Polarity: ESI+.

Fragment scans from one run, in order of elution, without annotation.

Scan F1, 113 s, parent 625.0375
393.9718;2
455.9878;2
475.9938;2
477.9898;4
540.0062;11
558.0164;3
622.0287;100
623.0316;17

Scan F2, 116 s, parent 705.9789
477.9821;5
602.0186;9
644.0110;100
645.0115;14
685.9680;7
705.9857;20

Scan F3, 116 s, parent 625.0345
393.9712;3
455.9880;2
475.9941;2
477.9906;4
540.0063;12
558.0168;4
622.0287;100
623.0313;17

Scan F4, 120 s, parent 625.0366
393.9721;2
455.9867;2
475.9939;3
477.9909;4
540.0063;11
558.0166;3
622.0283;100
623.0316;17

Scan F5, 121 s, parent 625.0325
393.9709;3
455.9885;2
475.9937;2
477.9898;5
540.0060;12
558.0172;4
622.0287;100
623.0312;17

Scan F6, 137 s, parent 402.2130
84.0824;8
102.0940;3
115.9621;10
123.1178;9
133.9689;5
140.0683;6
145.0503;15
146.0531;3
162.0797;5
202.1081;100
203.1118;5
228.1225;4
402.2114;13

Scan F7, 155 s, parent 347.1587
107.0494;17
145.0480;26
186.1711;22
202.1099;26
204.0640;84
222.0722;32
239.0527;22
289.1628;16
299.0764;29
345.1854;22
347.1589;100

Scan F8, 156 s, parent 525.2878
102.0907;5
147.0451;5
151.0411;9
156.0113;11
239.0917;15
285.0216;8
287.0208;6
405.1529;5
522.2645;5
523.3053;5
525.2869;100

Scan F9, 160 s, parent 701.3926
151.0416;4
159.1127;4
382.1376;4
644.0125;18
701.3911;100

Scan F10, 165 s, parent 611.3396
151.0392;7
154.0873;4
180.1016;6
316.1763;5
343.1667;17
344.1677;8
345.1840;48
346.1827;9
459.1433;3
466.2397;5
470.2671;46
471.2719;19
472.2734;4
484.2498;9
486.2579;44
487.2650;12
578.2469;4
608.2729;4
608.3241;6
608.8147;5
609.3238;17
611.3328;100

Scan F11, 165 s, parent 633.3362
89.0617;3
147.0437;2
204.1022;4
343.1660;42
344.1741;100
345.1780;14
468.2552;3
469.2580;25
470.2591;3
512.2408;15
513.2416;3
630.3379;4
633.3375;29

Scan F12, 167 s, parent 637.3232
147.0449;3
151.0391;2
287.1422;4
305.1519;3
329.1427;3
343.1657;32
344.1739;100
345.1770;23
412.0748;2
468.2479;3
469.2581;16
470.2662;6
510.2173;3
512.2379;12
513.2516;5
514.2454;2
602.0233;2
634.3193;2
637.3222;39

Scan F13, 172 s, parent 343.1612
137.0617;48
147.0446;11
149.0586;11
159.0806;11
174.0678;12
189.0908;25
191.0700;19
211.0771;62
217.0847;11
219.0658;22
228.0779;12
239.0734;30
240.0770;16
257.0826;14
267.0985;12
271.0978;43
272.1016;12
283.0971;29
284.1024;28
285.1096;11
297.1122;20
343.1582;100

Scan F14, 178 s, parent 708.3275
137.0594;3
147.0438;9
151.0400;30
152.0413;2
368.1476;3
396.1833;24
397.1861;8
410.1989;13
411.1970;3
439.2256;3
467.2581;11
468.2587;5
584.2933;7
585.3039;3
611.2720;9
612.2773;3
613.2910;100
614.2950;41
615.2990;7
691.3726;2
706.3151;3
708.3271;42

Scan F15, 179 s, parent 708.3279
137.0612;7
147.0453;6
151.0400;61
152.0439;4
259.0986;5
349.1087;8
351.1213;4
351.1785;4
354.1385;4
379.1168;10
380.1221;6
396.1858;15
397.1833;4
410.1977;31
467.2536;9
497.1553;5
584.2865;6
611.2803;13
613.2906;100
614.2931;50
615.2950;16
708.3229;27

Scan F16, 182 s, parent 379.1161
95.0875;10
102.0924;21
123.1172;18
135.0451;9
135.0810;9
137.0611;17
143.0953;9
147.0461;13
151.0378;22
171.0869;8
202.1092;25
203.1050;8
247.0555;8
257.1931;8
272.0728;8
377.1930;8
379.1145;100

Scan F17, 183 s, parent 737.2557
151.0403;6
379.1163;69
380.1188;16
381.1313;100
382.1331;21
383.1382;2
395.1102;61
396.1143;12
397.1219;5
644.0103;3
734.2299;3
735.2351;3

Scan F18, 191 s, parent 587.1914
131.0489;7
137.0601;18
147.0440;9
151.0401;100
152.0433;7
175.0401;30
231.0656;13
265.0899;6
283.0984;15
293.0805;6
311.0891;7
321.0768;6
339.0866;19
341.1039;6
389.1420;8
417.1346;15
445.1262;9
463.1402;23
464.1412;8
464.2199;10
558.0161;10
587.1960;11

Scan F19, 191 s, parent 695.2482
125.0609;3
137.0600;21
138.0656;2
147.0452;3
151.0399;100
152.0436;12
163.0387;3
193.0504;6
259.0982;13
262.1102;8
277.0871;7
280.1197;4
303.1704;2
307.0974;3
309.1101;7
321.1118;3
337.1104;3
339.1209;3
347.1267;2
351.1215;2
471.1432;7
483.1780;4

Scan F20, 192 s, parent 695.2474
137.0603;14
151.0396;100
152.0428;8
153.0553;2
175.0796;3
177.1135;3
179.0720;3
193.0521;3
203.0691;3
211.0620;4
241.0865;3
259.0983;12
262.1100;17
277.0857;5
280.1201;4
303.1725;6
309.1126;7
325.1104;3
339.1262;2
347.1269;4
361.1434;2
695.2498;2

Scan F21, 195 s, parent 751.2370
89.0601;2
124.0814;5
133.0868;7
151.0415;7
163.0741;2
173.0205;4
227.0674;9
374.3089;3
379.1158;55
380.1175;8
381.1268;3
393.1321;2
395.1109;100
396.1141;21
396.1798;2
397.1145;6
503.1663;2
604.2976;2
605.3043;3
719.2122;2
749.2194;13
751.2323;10

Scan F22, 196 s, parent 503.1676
137.0603;8
147.0459;6
151.0404;36
401.1276;5
445.1935;4
501.3156;9
503.1670;100

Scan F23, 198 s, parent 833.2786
137.0605;4
151.0399;100
152.0438;8
153.0553;16
154.0595;8
259.0939;10
260.0959;7
301.1128;10
325.1121;5
339.1198;13
497.1558;9
498.1620;4
515.1664;4
527.1790;4
545.3155;14
555.1625;8
679.2201;6
681.2208;11
682.2326;8
683.2429;4
831.2687;4
831.3198;5

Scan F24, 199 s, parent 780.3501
137.0615;2
147.0458;11
148.0474;3
151.0402;7
152.0429;2
208.0975;26
209.1054;3
279.1685;6
396.1852;2
410.2017;4
482.2595;3
484.2747;2
616.3013;13
617.3060;7
622.0211;2
632.2978;2
634.2455;2
634.3105;100
635.3151;40
636.3149;5
637.3280;2
777.2895;4

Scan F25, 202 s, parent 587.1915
151.0400;100
152.0433;11
195.0823;5
223.0758;3
227.1065;3
255.1025;23
256.1042;5
283.0972;26
284.1018;5
389.1400;3
407.1482;11
408.1568;3
558.0152;3
584.1594;4

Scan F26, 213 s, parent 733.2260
147.0447;9
151.0405;29
428.1233;6
539.1683;5
622.0323;6
644.0002;7
705.2280;9
706.2406;6
731.2051;50
733.2292;100

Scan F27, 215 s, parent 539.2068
137.0604;63
138.0639;8
151.0398;100
163.0753;8
175.0760;30
187.0758;13
191.0710;53
201.0917;9
303.1042;10
307.0965;15
315.1019;9
317.1176;42
318.1221;8
321.1130;38
322.1165;8
333.1136;25
334.1162;8
335.1292;23
345.1119;8
347.1284;30
349.1436;24
359.1275;17

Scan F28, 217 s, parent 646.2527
137.0608;18
175.0759;8
187.0757;17
201.0921;16
265.0876;7
291.1027;4
297.1130;100
298.1166;19
299.1253;7
303.1027;6
307.0967;5
309.1120;5
317.1173;5
321.1127;15
323.1283;5
333.1125;12
335.1290;18
336.1316;5
347.1285;8
349.1449;4
507.1815;4
521.1964;6

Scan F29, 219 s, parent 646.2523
137.0602;17
175.0759;7
187.0757;14
201.0919;15
265.0868;5
277.0876;5
297.1130;100
298.1171;18
299.1255;6
303.1021;5
307.0974;4
317.1187;5
321.1125;14
322.1180;4
323.1272;5
333.1133;12
335.1279;19
336.1323;4
347.1289;8
349.1428;4
507.1802;4
521.1961;7

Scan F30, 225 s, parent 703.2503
129.0532;5
151.0395;24
151.0782;4
152.0437;4
159.1181;4
203.1105;6
233.0785;5
234.0789;4
259.0997;5
423.3208;4
644.0108;17
701.2449;15
703.2502;100

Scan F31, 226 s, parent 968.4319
138.0545;2
147.0446;5
151.0418;3
396.1834;19
397.1812;5
410.2029;2
465.2382;4
466.2390;2
613.2895;4
614.2906;2
670.3496;5
671.3574;3
816.3849;4
820.3795;8
821.3747;3
822.3950;100
823.3987;48
824.4025;13
966.4271;3
968.4303;19

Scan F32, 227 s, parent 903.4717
151.0387;14
153.0574;6
339.1299;7
365.1360;5
667.3608;5
703.2606;8
704.2604;4
809.1930;6
901.2750;6
903.4704;100

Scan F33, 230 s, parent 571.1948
131.0488;14
137.0603;90
138.0623;9
151.0400;100
152.0424;18
175.0398;32
199.0784;18
323.0923;9
362.1151;33
363.1249;9
364.1307;10
388.1302;30
389.1392;17
390.1494;16
401.1385;11
432.1208;14
445.1301;10
497.1939;9
525.1939;20
526.1999;12
569.1789;12
571.1929;28

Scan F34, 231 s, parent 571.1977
131.0492;8
137.0606;56
151.0394;100
152.0442;9
175.0390;18
199.0771;13
259.0928;8
293.0819;8
338.1141;6
347.0896;6
357.1118;8
362.1137;42
363.1232;10
388.1311;39
389.1368;16
390.1444;13
401.1360;16
432.1230;11
525.1927;19
526.1932;7
569.1816;8
571.1931;13

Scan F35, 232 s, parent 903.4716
137.0615;5
147.0481;7
151.0375;9
321.1159;5
901.2817;5
903.4711;100

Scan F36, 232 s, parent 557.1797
137.0614;5
140.0682;5
151.0393;19
167.0347;4
171.1380;7
313.1104;4
391.1156;4
395.1062;4
557.1786;100

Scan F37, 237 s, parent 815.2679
137.0603;8
151.0393;100
152.0399;9
153.0551;57
259.0946;12
299.0951;12
301.1062;23
311.0924;16
327.0886;23
328.0891;7
497.1576;36
498.1584;13
499.1785;15
509.1719;7
510.1758;8
511.1721;8
539.1697;11
595.3472;15
662.2119;25
663.2187;15
664.2281;9
665.2328;9

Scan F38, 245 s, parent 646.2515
137.0607;33
151.0760;8
175.0757;17
187.0767;41
201.0911;45
265.0873;8
297.1133;100
298.1133;20
299.1278;13
303.1032;14
307.0996;9
309.1147;10
317.1206;11
321.1123;20
322.1188;8
323.1279;8
333.1102;26
335.1267;34
336.1313;8
347.1310;13
437.1924;10
521.1943;13

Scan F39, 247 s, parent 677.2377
137.0594;32
151.0403;100
152.0424;8
175.0757;8
203.0714;8
265.0864;12
293.0818;52
319.0988;18
323.1271;14
325.1085;69
326.1131;17
327.1235;9
337.1021;7
337.1437;24
351.1222;28
364.1280;12
389.1367;9
437.1943;12
499.1843;12
526.2006;36
527.2081;16
677.2381;33

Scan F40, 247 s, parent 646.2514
137.0609;33
151.0772;10
175.0761;19
187.0766;39
188.0798;8
201.0919;50
202.0947;8
291.1030;11
297.1125;100
298.1159;11
299.1282;14
303.1029;11
307.0962;8
317.1170;9
321.1119;30
323.1277;11
333.1117;31
334.1164;10
335.1282;39
347.1297;19
469.1645;9
521.1983;16

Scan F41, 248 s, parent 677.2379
137.0609;65
151.0396;100
153.0553;16
163.0767;13
191.0730;12
293.0812;29
297.1142;30
319.0960;16
325.1085;43
337.1430;75
338.1472;12
339.1221;13
351.1231;17
362.1163;11
363.1210;12
364.1308;84
365.1376;29
525.1962;12
526.1973;36
527.2038;48
528.2057;10
677.2397;35

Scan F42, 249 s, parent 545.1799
137.0639;7
151.0407;100
152.0414;10
153.0544;14
159.0441;7
191.1082;7
219.1015;8
221.1233;8
293.0800;6
326.1335;5
333.1081;7
338.1092;6
363.1297;5
364.1274;28
365.1429;10
367.1133;6
391.1175;14
393.1406;8
543.1651;10
543.2157;6
545.1812;10

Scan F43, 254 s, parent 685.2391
137.0625;10
138.0662;9
151.0418;19
203.1075;8
233.0847;5
325.1552;6
327.1575;5
357.1368;6
529.2148;5
622.0304;6
685.2407;100

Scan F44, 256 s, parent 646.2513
137.0606;24
175.0764;17
187.0761;54
201.0926;46
297.1127;100
298.1173;21
299.1259;16
303.1037;9
307.0974;9
317.1229;8
321.1153;17
322.1128;8
323.1247;11
333.1119;40
334.1143;10
335.1286;25
347.1284;19
349.1428;8
361.1478;6
469.1664;6
521.1962;18
644.0100;8

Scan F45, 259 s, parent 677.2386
137.0600;48
151.0402;100
153.0544;14
159.0425;13
259.0994;17
297.1137;25
323.1286;11
339.1239;17
362.1158;55
363.1208;32
364.1299;26
369.1148;10
401.1384;44
493.1654;23
494.1769;10
508.1826;11
522.1691;9
523.1701;12
524.1874;74
525.1894;77
526.1940;32
527.2104;10

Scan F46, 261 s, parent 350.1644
123.0447;10
133.0656;33
137.0607;100
138.0641;9
147.1181;9
147.9843;14
159.0422;10
160.9921;52
161.9958;5
165.9944;10
175.1122;37
176.1160;6
179.0036;22
197.0139;10
203.0830;11
207.1387;13
248.0734;8
266.0850;10
284.0981;6
298.0532;20
316.0620;21
334.0727;10

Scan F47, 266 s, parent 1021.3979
137.0592;15
138.0598;10
151.0401;100
203.1055;14
205.1236;11
259.0987;12
297.1141;6
309.1100;7
325.1087;11
337.1436;10
338.1450;6
339.1281;9
339.1561;10
340.1649;6
376.1359;6
497.1590;41
498.1595;6
501.1963;7
666.2941;8
869.3535;13
871.3707;7
1021.4089;7

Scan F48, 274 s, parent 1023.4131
137.0597;14
138.0548;6
151.0393;100
152.0434;8
205.1233;9
241.0855;4
259.0963;10
297.1092;5
323.1297;5
339.1520;5
351.1214;5
490.1984;4
497.1627;25
498.1585;16
499.1734;5
513.1623;5
527.1700;5
871.3817;6
872.3705;7
873.3702;5
1005.3901;7
1023.4232;6

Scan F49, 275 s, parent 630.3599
87.0475;3
98.9854;13
115.0410;4
137.0627;3
144.0654;13
155.0115;77
162.0765;100
163.0798;9
173.0219;12
229.0480;22
231.0573;3
368.1556;4
395.2605;5
469.2859;5

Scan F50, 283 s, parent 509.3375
126.0905;4
137.0600;4
151.0789;2
171.0825;3
219.1750;4
328.1927;11
329.1969;3
383.2440;4
384.2540;100
385.2588;27
386.2577;4
509.3363;10

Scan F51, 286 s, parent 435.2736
127.0375;4
156.0755;2
173.0828;2
215.0904;100
216.0944;11
217.1036;9
435.2728;40

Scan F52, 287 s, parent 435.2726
111.0411;4
128.0440;4
215.0898;100
216.0947;12
217.1042;8
435.2692;53

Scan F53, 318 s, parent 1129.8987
149.1332;4
163.1500;3
177.1660;3
195.1414;4
209.1547;6
217.1956;3
223.1670;3
245.2267;3
249.1844;4
263.1981;3
323.2710;3
341.2852;14
342.2887;5
359.2947;100
360.2977;26
361.3033;3
699.5765;2

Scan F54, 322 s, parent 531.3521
156.0762;13
219.1759;20
392.2869;5
529.2501;20
529.3202;8
531.3529;100

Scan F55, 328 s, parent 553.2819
142.9392;3
447.2131;2
453.2500;2
453.2805;2
465.2244;3
480.2124;3
481.2565;2
509.2494;9
510.2582;5
525.2934;6
526.2846;3
535.2688;2
550.6362;2
551.3553;16
551.6385;2
553.2819;100

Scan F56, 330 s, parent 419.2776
120.0115;4
129.0528;8
146.0630;2
277.0695;17
278.0699;3
293.1358;4
339.2236;5
417.2246;21
417.3441;2
419.2781;100

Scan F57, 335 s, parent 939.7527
323.2553;20
324.2531;3
339.2235;24
345.2377;11
357.2352;29
358.2406;3
375.2430;10
639.4869;100
640.4877;30
641.4859;9
643.4686;3
644.0055;6

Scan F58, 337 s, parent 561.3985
220.1766;5
561.3976;100

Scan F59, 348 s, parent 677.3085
137.0614;5
142.9375;3
151.0787;3
159.0426;60
160.0452;4
165.0929;3
184.8912;3
191.0714;3
213.0891;19
214.0966;5
327.1581;4
343.2155;4
349.1438;65
350.1469;20
351.1575;100
352.1610;33
355.2192;3
367.1507;4
675.3289;3
677.3096;85

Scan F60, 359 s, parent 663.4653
109.1023;4
156.0089;5
285.0209;14
622.0293;15
660.5742;4
661.5758;6
663.4662;100

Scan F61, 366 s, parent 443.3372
98.9856;18
155.0133;27
239.1808;18
311.1295;16
313.1451;21
342.1134;82
343.1171;27
344.1256;52
345.1336;23
346.1235;30
357.1325;26
359.1495;43
361.1491;28
372.0853;26
373.1309;33
374.1028;100
375.1174;40
376.1039;32
377.1027;26
383.1256;29
385.1248;18
443.3334;55

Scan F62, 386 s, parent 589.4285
136.9224;3
558.0187;11
586.0522;7
589.4253;100

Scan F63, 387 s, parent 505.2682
123.1160;9
124.1128;34
136.0535;100
137.0569;7
138.0506;29
147.1186;5
162.0687;12
369.3523;7
460.1649;7
502.3785;60
503.3373;6
503.3814;18
